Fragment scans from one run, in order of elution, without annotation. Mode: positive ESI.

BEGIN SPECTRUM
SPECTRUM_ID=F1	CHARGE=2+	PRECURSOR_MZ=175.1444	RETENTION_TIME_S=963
mass/charge;relative abundance
175.144;94
158.118;5
130.123;12
130.086;73
84.081;100
67.055;5
56.050;4
END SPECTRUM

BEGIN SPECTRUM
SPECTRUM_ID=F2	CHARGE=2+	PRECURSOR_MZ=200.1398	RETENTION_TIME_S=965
mass/charge;relative abundance
200.140;94
183.113;100
155.118;6
128.058;2
127.051;5
99.056;22
84.081;17
84.045;2
71.061;7
67.055;2
END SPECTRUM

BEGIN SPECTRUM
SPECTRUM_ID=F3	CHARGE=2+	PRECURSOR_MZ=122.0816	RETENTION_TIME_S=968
mass/charge;relative abundance
122.082;100
104.071;67
96.229;5
92.551;5
87.045;7
86.061;39
81.045;17
77.943;5
69.034;25
68.050;14
61.029;5
60.045;7
58.937;6
58.066;16
END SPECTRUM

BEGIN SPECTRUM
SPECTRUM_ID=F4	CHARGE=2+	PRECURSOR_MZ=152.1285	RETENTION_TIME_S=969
mass/charge;relative abundance
154.847;3
135.102;14
134.061;3
117.092;16
96.697;3
96.224;2
89.060;3
80.736;3
80.617;2
80.353;2
77.942;3
77.220;2
73.066;18
59.050;100
END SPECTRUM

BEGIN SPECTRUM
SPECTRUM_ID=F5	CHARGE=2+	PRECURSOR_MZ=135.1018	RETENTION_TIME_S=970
mass/charge;relative abundance
154.864;24
121.791;20
107.884;23
101.468;19
100.717;19
96.230;20
84.174;19
80.606;22
80.503;19
77.208;20
77.203;21
77.132;18
73.066;100
59.050;78
END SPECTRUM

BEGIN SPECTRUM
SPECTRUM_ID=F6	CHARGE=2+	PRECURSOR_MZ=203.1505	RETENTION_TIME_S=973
mass/charge;relative abundance
203.151;100
172.108;31
158.129;8
133.097;19
126.103;1
116.071;27
115.087;10
88.088;12
87.359;1
76.561;1
73.406;1
72.082;1
71.061;20
70.066;43
END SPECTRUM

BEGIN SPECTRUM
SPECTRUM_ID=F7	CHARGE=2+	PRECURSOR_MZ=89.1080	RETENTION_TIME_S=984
mass/charge;relative abundance
72.082;100
END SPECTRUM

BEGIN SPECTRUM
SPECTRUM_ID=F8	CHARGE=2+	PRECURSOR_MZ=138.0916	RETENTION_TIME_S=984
mass/charge;relative abundance
159.068;5
138.092;7
121.065;100
103.055;8
93.071;5
91.055;7
87.545;5
79.989;6
79.938;5
76.723;7
73.532;6
73.466;6
73.444;5
70.696;5
END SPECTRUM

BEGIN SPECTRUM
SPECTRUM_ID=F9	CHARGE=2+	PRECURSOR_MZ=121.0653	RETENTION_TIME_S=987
mass/charge;relative abundance
132.715;1
121.065;100
107.872;1
105.045;10
103.055;36
95.050;15
93.071;27
91.055;21
79.569;1
79.354;1
77.039;4
70.691;1
58.933;2
53.039;6
END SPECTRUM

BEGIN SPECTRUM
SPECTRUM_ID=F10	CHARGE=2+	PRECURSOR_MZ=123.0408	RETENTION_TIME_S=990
mass/charge;relative abundance
118.035;27
107.876;6
100.025;100
87.887;6
87.808;8
83.951;6
83.936;6
82.015;24
80.368;6
80.343;6
80.050;8
76.986;7
76.978;7
73.787;6
END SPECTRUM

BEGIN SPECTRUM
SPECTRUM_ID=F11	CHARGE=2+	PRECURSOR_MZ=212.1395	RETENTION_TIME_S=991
mass/charge;relative abundance
212.138;32
195.113;100
168.069;2
125.071;11
123.011;9
98.061;12
90.092;11
88.076;2
72.082;13
70.066;21
59.050;5
58.066;14
END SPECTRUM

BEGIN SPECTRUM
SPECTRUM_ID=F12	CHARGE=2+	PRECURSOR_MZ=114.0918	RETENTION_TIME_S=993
mass/charge;relative abundance
114.092;100
107.875;1
97.065;1
96.219;1
96.081;3
83.086;2
79.055;6
73.815;1
73.798;1
72.082;4
72.045;2
69.071;5
68.050;1
55.055;3
END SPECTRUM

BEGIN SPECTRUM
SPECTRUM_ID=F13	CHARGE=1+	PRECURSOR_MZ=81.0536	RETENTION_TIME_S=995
mass/charge;relative abundance
81.054;100
76.898;1
67.943;1
67.918;1
54.043;2
END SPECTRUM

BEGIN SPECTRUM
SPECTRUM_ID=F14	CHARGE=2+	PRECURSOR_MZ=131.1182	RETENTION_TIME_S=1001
mass/charge;relative abundance
131.118;24
114.092;100
107.879;2
76.976;2
72.082;61
72.045;10
70.697;2
60.045;2
END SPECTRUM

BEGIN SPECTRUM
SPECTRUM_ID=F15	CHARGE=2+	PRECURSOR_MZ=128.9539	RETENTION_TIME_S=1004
mass/charge;relative abundance
128.954;100
121.781;2
107.877;3
96.225;3
95.643;3
87.078;2
84.081;8
79.782;2
79.708;2
79.650;2
77.944;2
76.353;2
62.983;21
58.935;2
END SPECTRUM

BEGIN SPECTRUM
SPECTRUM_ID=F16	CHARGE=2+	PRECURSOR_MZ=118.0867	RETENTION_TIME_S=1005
mass/charge;relative abundance
132.023;7
118.087;100
101.060;47
100.076;37
83.050;7
82.066;36
80.083;7
79.997;7
77.941;6
76.629;6
73.470;6
72.082;52
56.050;8
55.055;25
END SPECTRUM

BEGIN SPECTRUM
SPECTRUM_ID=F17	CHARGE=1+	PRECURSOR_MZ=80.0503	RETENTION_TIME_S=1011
mass/charge;relative abundance
80.050;100
53.039;2
END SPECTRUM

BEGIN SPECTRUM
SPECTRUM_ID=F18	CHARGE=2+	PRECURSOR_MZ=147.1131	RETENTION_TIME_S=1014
mass/charge;relative abundance
154.580;7
132.561;7
130.087;70
129.102;20
107.878;12
101.170;7
96.224;7
84.082;100
80.398;7
76.993;8
76.988;8
76.982;10
72.082;8
54.219;7
END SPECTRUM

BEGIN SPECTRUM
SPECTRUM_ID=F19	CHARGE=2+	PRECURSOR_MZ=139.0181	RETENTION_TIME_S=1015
mass/charge;relative abundance
154.626;12
147.284;10
122.068;100
104.058;10
87.718;9
80.258;9
77.940;10
77.065;10
76.981;13
76.885;11
76.881;9
73.740;11
70.720;9
56.966;48
END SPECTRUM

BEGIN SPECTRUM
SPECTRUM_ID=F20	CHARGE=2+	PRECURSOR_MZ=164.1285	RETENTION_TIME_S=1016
mass/charge;relative abundance
164.128;100
154.533;1
123.041;3
120.102;9
118.035;10
102.092;7
100.025;28
88.076;3
82.014;6
80.444;1
80.370;1
77.058;1
77.045;1
58.066;10
END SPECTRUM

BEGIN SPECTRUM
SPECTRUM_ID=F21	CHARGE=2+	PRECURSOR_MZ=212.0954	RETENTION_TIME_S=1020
mass/charge;relative abundance
212.095;100
195.113;15
168.069;1
125.071;1
123.011;3
98.061;1
90.092;3
88.076;1
72.082;3
70.066;3
59.050;1
58.066;5
END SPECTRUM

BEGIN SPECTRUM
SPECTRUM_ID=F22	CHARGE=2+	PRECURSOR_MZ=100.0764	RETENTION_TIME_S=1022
mass/charge;relative abundance
100.076;100
86.361;1
83.685;1
83.086;1
82.066;5
79.906;1
77.941;1
73.565;1
73.403;1
72.082;2
70.695;1
64.415;1
56.050;12
55.055;3
END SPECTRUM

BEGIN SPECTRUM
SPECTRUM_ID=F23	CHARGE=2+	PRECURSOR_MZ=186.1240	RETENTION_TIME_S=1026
mass/charge;relative abundance
186.124;84
169.097;100
141.103;7
113.035;15
85.040;41
84.082;12
67.055;2
END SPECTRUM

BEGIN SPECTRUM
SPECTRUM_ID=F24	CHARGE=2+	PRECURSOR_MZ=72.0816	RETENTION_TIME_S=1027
mass/charge;relative abundance
72.082;100
70.553;1
END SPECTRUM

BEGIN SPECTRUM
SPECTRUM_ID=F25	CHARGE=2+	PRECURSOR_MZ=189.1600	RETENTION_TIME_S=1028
mass/charge;relative abundance
189.160;100
130.086;74
86.362;3
86.098;2
84.081;90
80.514;3
80.447;3
80.389;3
80.342;2
77.097;2
73.940;3
67.055;4
60.082;36
56.050;3
END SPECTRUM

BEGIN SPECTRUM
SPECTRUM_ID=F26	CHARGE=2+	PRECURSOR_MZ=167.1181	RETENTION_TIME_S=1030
mass/charge;relative abundance
72.082;100
END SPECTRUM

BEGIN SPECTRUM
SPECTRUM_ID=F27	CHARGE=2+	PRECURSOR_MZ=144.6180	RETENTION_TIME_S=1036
mass/charge;relative abundance
144.618;100
121.966;9
121.615;34
87.927;2
87.906;1
84.081;2
84.062;1
80.453;1
80.447;1
73.866;1
62.930;4
60.082;6
59.074;18
58.066;49
END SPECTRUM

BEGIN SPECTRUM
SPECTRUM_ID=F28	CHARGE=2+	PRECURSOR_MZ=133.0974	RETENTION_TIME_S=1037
mass/charge;relative abundance
154.467;3
154.447;4
154.432;3
117.923;3
116.071;45
115.087;5
107.879;3
96.229;3
87.689;3
86.364;4
80.229;3
72.082;6
70.066;100
54.128;3
END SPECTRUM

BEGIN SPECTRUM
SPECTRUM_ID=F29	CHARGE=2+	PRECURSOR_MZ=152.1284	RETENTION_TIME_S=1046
mass/charge;relative abundance
135.101;11
117.091;10
89.061;6
73.066;11
59.050;100
END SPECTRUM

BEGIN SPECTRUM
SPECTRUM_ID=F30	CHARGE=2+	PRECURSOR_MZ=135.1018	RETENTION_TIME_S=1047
mass/charge;relative abundance
154.497;22
154.463;19
100.958;20
91.852;22
87.725;23
83.895;26
83.732;23
80.282;21
80.258;19
80.130;19
76.902;21
73.593;21
73.066;100
59.050;97
END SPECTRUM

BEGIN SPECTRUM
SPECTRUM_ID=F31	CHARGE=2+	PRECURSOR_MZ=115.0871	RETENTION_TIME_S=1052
mass/charge;relative abundance
115.087;24
97.077;6
70.066;100
END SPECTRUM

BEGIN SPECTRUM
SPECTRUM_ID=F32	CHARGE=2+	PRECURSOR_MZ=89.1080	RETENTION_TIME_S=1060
mass/charge;relative abundance
72.082;100
END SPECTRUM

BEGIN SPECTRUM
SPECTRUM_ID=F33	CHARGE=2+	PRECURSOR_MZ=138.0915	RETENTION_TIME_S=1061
mass/charge;relative abundance
156.496;3
154.800;3
121.065;100
118.069;3
107.874;3
103.055;12
96.610;4
95.050;6
93.070;6
91.055;5
88.154;3
77.132;3
55.187;3
50.612;3
END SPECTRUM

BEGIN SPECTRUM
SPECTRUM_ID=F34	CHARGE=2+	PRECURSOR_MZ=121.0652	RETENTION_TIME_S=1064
mass/charge;relative abundance
121.065;100
105.045;12
103.055;32
95.050;16
93.071;34
91.055;26
87.177;1
83.375;1
79.865;1
79.790;1
77.940;1
77.039;7
67.541;1
53.039;5
END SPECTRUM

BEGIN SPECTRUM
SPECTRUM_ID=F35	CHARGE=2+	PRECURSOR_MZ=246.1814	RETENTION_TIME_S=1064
mass/charge;relative abundance
246.182;100
229.155;42
175.108;17
158.081;32
154.177;2
140.071;5
112.040;4
101.024;6
86.358;2
84.081;2
84.045;4
80.108;2
73.570;2
72.082;65
END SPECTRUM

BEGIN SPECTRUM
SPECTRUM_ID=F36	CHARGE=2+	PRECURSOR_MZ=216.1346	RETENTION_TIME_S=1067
mass/charge;relative abundance
216.135;100
199.108;94
181.098;6
171.113;7
169.097;3
143.045;4
115.050;6
85.040;21
84.081;19
79.408;3
79.375;2
76.115;2
67.055;6
60.045;4
END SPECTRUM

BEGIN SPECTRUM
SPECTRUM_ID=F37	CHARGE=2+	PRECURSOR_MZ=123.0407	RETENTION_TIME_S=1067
mass/charge;relative abundance
131.994;6
118.035;31
100.025;100
95.695;7
87.165;7
83.364;6
82.014;10
80.050;6
79.776;8
79.758;6
76.421;6
73.271;7
73.250;7
64.889;6
END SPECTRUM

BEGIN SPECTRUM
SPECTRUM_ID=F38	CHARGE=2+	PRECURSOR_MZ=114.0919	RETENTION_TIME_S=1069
mass/charge;relative abundance
114.092;100
97.065;1
96.081;5
87.847;1
80.430;1
80.327;1
79.055;9
77.058;1
77.006;1
76.972;1
73.817;1
72.082;1
69.071;6
68.050;1
END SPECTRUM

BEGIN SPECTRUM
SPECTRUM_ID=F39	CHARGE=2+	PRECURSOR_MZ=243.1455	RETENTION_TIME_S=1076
mass/charge;relative abundance
243.145;100
226.119;44
209.092;52
209.069;2
167.082;11
139.087;25
129.102;8
124.076;5
111.092;2
107.874;2
96.045;2
84.081;23
77.939;2
68.050;2
END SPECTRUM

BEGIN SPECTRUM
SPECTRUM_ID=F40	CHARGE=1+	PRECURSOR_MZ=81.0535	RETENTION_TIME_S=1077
mass/charge;relative abundance
81.054;100
54.043;1
END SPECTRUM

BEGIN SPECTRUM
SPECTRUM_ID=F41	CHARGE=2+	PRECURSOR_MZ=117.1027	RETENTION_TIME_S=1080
mass/charge;relative abundance
117.103;3
100.076;100
87.559;3
83.710;3
80.114;3
80.109;4
76.740;3
73.575;3
71.070;7
70.601;3
67.805;3
59.050;10
57.071;11
56.051;7
END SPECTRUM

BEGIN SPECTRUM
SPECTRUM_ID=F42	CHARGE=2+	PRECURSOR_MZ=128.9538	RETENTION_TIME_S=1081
mass/charge;relative abundance
128.954;100
121.775;3
96.218;2
94.042;3
91.399;2
87.275;2
87.269;2
87.111;2
83.393;2
79.679;2
77.937;2
62.983;20
58.931;2
54.121;2
END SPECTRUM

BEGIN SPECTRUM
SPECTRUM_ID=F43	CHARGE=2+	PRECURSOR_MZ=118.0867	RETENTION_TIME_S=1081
mass/charge;relative abundance
118.087;100
101.080;7
101.060;16
100.076;17
87.585;5
87.562;7
82.066;33
80.045;6
76.756;5
76.675;6
76.659;5
72.082;40
56.050;7
55.055;15
END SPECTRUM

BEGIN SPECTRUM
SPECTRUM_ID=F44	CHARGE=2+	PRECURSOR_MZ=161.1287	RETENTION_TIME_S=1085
mass/charge;relative abundance
161.128;21
144.102;28
130.086;92
96.550;3
84.134;4
84.082;29
80.421;3
80.406;3
77.121;3
77.056;3
77.023;3
73.941;3
72.082;53
70.066;100
END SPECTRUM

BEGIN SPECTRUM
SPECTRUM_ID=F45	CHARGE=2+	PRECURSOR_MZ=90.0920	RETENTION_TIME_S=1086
mass/charge;relative abundance
107.872;6
90.092;38
86.357;5
83.503;4
79.920;5
77.940;4
73.557;4
73.552;4
73.452;5
73.085;31
73.066;59
72.082;52
70.584;5
55.055;100
END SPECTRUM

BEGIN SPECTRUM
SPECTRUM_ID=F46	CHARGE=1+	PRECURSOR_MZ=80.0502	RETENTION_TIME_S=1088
mass/charge;relative abundance
80.050;100
53.039;2
END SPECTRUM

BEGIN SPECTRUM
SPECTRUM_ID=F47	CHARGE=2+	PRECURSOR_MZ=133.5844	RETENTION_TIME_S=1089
mass/charge;relative abundance
125.071;64
122.072;24
116.065;8
110.072;100
95.061;6
86.360;6
84.145;5
83.061;8
83.043;9
82.053;33
81.045;7
74.032;5
73.954;5
55.055;54
END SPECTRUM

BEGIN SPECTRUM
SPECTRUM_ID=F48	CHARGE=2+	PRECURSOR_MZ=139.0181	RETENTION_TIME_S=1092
mass/charge;relative abundance
154.654;31
91.826;23
87.688;22
86.360;26
83.866;24
83.834;32
80.228;27
76.909;23
76.904;23
73.707;24
73.615;23
73.606;22
70.694;31
56.966;100
END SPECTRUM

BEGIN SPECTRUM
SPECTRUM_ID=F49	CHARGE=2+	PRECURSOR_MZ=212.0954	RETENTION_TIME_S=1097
mass/charge;relative abundance
212.095;100
195.113;7
123.011;3
90.092;3
88.077;1
72.082;4
70.066;2
59.050;1
58.066;5
END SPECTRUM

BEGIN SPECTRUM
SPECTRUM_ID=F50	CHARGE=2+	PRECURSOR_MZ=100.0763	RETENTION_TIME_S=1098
mass/charge;relative abundance
100.076;100
83.086;2
82.066;5
80.359;1
76.972;1
76.953;1
73.804;1
73.795;1
72.082;2
70.824;1
68.021;1
57.071;3
56.050;11
55.055;2
END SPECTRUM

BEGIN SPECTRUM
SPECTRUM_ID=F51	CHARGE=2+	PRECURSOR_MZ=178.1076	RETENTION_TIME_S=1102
mass/charge;relative abundance
178.108;100
160.097;13
143.070;8
142.087;7
125.060;10
124.076;6
107.049;2
91.694;2
83.050;3
81.034;6
80.151;2
80.128;2
80.116;2
79.055;14
END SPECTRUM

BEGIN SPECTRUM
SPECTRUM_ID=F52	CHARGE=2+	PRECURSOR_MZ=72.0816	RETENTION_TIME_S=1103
mass/charge;relative abundance
73.833;1
72.082;100
55.055;1
END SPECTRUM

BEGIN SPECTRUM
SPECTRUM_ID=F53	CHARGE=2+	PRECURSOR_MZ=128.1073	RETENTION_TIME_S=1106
mass/charge;relative abundance
128.107;100
121.787;1
110.097;23
107.881;1
101.391;1
93.070;4
88.019;1
87.909;1
84.010;1
82.066;21
80.462;1
77.098;1
77.074;1
73.869;1
END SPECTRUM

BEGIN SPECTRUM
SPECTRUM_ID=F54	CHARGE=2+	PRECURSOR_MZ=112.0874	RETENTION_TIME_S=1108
mass/charge;relative abundance
112.087;31
95.061;100
83.061;8
68.050;7
END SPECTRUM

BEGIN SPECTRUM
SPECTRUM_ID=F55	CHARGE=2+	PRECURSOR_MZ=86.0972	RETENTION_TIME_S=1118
mass/charge;relative abundance
91.879;1
86.097;100
80.365;1
77.939;1
76.982;1
76.977;1
76.815;1
73.807;1
73.803;1
73.722;1
70.821;1
70.656;1
69.071;5
68.016;1
END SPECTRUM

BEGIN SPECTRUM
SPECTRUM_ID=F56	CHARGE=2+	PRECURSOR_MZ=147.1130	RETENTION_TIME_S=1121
mass/charge;relative abundance
134.098;4
130.087;57
92.043;4
86.363;5
80.575;4
77.944;5
76.977;4
73.874;4
73.840;4
73.776;5
70.799;4
70.699;4
70.066;100
65.360;4
END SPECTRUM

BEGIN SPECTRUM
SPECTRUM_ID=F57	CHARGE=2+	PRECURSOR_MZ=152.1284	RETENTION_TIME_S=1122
mass/charge;relative abundance
154.555;3
135.101;14
134.061;3
117.091;17
89.060;4
87.607;3
83.755;3
80.151;4
76.776;4
73.655;3
73.614;3
73.066;12
70.639;3
59.050;100
END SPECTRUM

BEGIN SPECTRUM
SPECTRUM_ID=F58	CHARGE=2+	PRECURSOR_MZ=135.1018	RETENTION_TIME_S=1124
mass/charge;relative abundance
154.743;21
106.277;19
96.227;22
86.366;22
77.083;19
77.032;23
73.955;18
73.866;19
73.857;19
73.066;100
70.919;21
70.915;18
68.065;19
59.050;35
END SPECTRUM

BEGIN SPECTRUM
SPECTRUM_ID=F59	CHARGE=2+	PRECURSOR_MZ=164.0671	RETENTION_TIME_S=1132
mass/charge;relative abundance
184.464;2
141.050;3
123.056;6
123.040;13
121.777;2
118.035;34
107.869;2
100.025;100
82.014;22
80.092;3
80.059;2
73.538;2
70.587;3
54.122;2
END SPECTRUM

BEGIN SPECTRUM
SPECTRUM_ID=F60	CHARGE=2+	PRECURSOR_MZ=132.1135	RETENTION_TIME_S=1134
mass/charge;relative abundance
132.114;7
115.087;100
107.877;7
98.061;57
86.097;26
80.494;7
80.399;6
77.941;6
77.162;7
76.974;6
76.967;6
73.799;5
72.082;44
55.055;10
END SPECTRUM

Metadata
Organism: Homo sapiens
Instrument: Thermo Q Exactive HF hybrid Orbitrap
Time: infancy
Material: feces
Clinical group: not peanut allergic (tolerant)
This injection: chromatography: HILIC; SeQuant ZIC-pHILIC (150 x 2.1 mm,5um); allergic infant: Tolerant infant
Dataset: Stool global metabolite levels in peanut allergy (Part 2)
